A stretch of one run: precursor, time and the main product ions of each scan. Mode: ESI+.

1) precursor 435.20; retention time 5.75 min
less abundant: m/z 119.086 343.155 353.178 399.134 399.180
abundant: m/z 371.145 371.188 389.156 417.154 417.202

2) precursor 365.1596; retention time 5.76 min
less abundant: m/z 241.123 255.138 273.149 283.133 319.154 329.138 347.186
abundant: m/z 301.143 347.150 365.158

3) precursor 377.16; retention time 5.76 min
low abundance: m/z 267.138
less abundant: m/z 271.133 285.149 295.132 313.143 331.154 341.138 341.176 359.149
abundant: m/z 377.159

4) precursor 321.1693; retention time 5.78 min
less abundant: m/z 207.138 229.122 257.118 257.154 275.128 275.165 285.149 303.122
abundant: m/z 303.159 321.170

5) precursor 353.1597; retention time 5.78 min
less abundant: m/z 201.128 229.123 247.133
abundant: m/z 243.138 271.133 289.144 307.154 317.139 335.149 353.159

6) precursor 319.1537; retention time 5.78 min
low abundance: m/z 145.101 157.101 227.143 259.134
less abundant: m/z 213.128 255.138 273.149 301.143 301.180
abundant: m/z 319.154

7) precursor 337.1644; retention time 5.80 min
less abundant: m/z 213.128 231.138 245.154 255.138 259.132 301.143
abundant: m/z 273.149 291.159 319.154 337.164

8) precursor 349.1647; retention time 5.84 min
less abundant: m/z 157.101 201.128 243.138 257.154 289.106 303.159 313.143
abundant: m/z 285.148 331.154 349.165

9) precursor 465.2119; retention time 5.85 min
abundant: m/z 119.086 355.154 383.189 401.152 401.203 411.181 429.151 447.154 447.205 447.347

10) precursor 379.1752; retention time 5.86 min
less abundant: m/z 269.153 287.164 297.148 301.143 333.170 343.155 361.127
abundant: m/z 315.159 361.165 379.175

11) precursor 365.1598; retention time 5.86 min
less abundant: m/z 255.138 273.149 283.133 319.154 329.138 329.175 347.187
abundant: m/z 301.143 347.149 365.158

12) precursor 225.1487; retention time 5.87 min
low abundance: m/z 107.086 121.101 125.096 149.096 151.076 167.107
less abundant: m/z 225.149
abundant: m/z 85.029 123.117 207.138

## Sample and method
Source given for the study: environmental samples
Acquired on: Q Exactive
Preparation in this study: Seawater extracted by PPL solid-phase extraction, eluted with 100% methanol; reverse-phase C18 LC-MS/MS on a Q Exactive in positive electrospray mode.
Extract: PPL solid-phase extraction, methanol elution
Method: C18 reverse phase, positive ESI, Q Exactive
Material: seawater dissolved organic matter
Project: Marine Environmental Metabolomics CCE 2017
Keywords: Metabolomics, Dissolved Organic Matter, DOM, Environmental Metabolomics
